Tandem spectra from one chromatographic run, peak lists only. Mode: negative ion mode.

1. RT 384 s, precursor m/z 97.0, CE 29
**Abundant (>40%)** 96.8
**Low abundance (<10%)** 52.7

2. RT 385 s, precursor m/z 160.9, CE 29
**Abundant (>40%)** 131.0 / 132.8
**Less abundant (10-40%)** 58.8 / 72.8 / 82.8 / 84.8 / 88.8 / 96.9 / 100.9 / 112.9 / 114.8 / 116.3 / 116.9 / 142.8 / 160.9
**Low abundance (<10%)** 70.8 / 80.9 / 86.9 / 98.9 / 100.3 / 128.9 / 130.0

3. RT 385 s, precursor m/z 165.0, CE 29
**Abundant (>40%)** 101.8 / 136.9 / 147.0 / 148.9 / 165.0
**Less abundant (10-40%)** 60.8 / 73.9 / 74.9 / 83.9 / 92.9 / 100.9 / 102.8 / 118.9 / 121.0 / 132.9 / 133.9 / 135.1 / 136.1 / 150.0
**Low abundance (<10%)** 59.8 / 75.8 / 86.9

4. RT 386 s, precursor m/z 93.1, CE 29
**Abundant (>40%)** 92.8
**Low abundance (<10%)** 62.0

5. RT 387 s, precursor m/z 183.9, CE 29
**Abundant (>40%)** 88.8 / 165.0 / 166.0
**Less abundant (10-40%)** 90.8 / 91.8 / 114.9 / 119.8 / 120.7 / 122.8 / 123.9 / 132.0 / 133.0 / 138.8 / 139.9 / 144.8 / 145.9 / 146.9 / 155.0 / 163.8
**Low abundance (<10%)** 68.8 / 141.0 / 166.9

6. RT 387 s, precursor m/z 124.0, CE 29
**Abundant (>40%)** 61.8 / 79.7 / 104.9 / 123.8
**Less abundant (10-40%)** 91.8 / 92.9 / 103.7 / 105.9
**Low abundance (<10%)** 59.8 / 61.0 / 90.8 / 96.9

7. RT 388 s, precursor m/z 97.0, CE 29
**Abundant (>40%)** 96.8
**Low abundance (<10%)** 52.7

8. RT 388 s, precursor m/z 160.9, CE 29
**Abundant (>40%)** 100.7 / 116.8 / 130.8 / 132.8
**Less abundant (10-40%)** 58.7 / 72.7 / 84.9 / 88.8 / 96.8 / 112.8 / 114.8 / 142.8 / 161.1
**Low abundance (<10%)** 70.8 / 82.9 / 86.8 / 98.7 / 101.8 / 102.9 / 128.7 / 129.9 / 141.0

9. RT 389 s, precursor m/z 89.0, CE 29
**Abundant (>40%)** 88.8
**Low abundance (<10%)** 58.9 / 70.7

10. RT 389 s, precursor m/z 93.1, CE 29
**Abundant (>40%)** 92.7
**Low abundance (<10%)** 60.9 / 73.9

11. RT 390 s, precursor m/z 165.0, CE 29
**Abundant (>40%)** 101.7 / 120.9 / 136.9 / 146.9 / 149.0
**Less abundant (10-40%)** 73.9 / 74.9 / 92.9 / 100.7 / 102.8 / 118.8 / 132.1 / 132.9 / 135.9 / 165.0
**Low abundance (<10%)** 75.8 / 86.8 / 99.7 / 117.8 / 134.0 / 135.0 / 146.0

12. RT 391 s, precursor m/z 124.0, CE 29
**Abundant (>40%)** 61.8 / 79.7 / 105.0 / 124.0
**Less abundant (10-40%)** 103.9
**Low abundance (<10%)** 59.8 / 60.8 / 78.5 / 90.8 / 91.8 / 92.9 / 103.1 / 105.8

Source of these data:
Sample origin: Nicotiana tabacum
Run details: strain: White Burley; method: LC-MS negative ion mode, Thermo LTQ; material: leaf
Title: M-CMV infected Nicotiana tabacum
Repository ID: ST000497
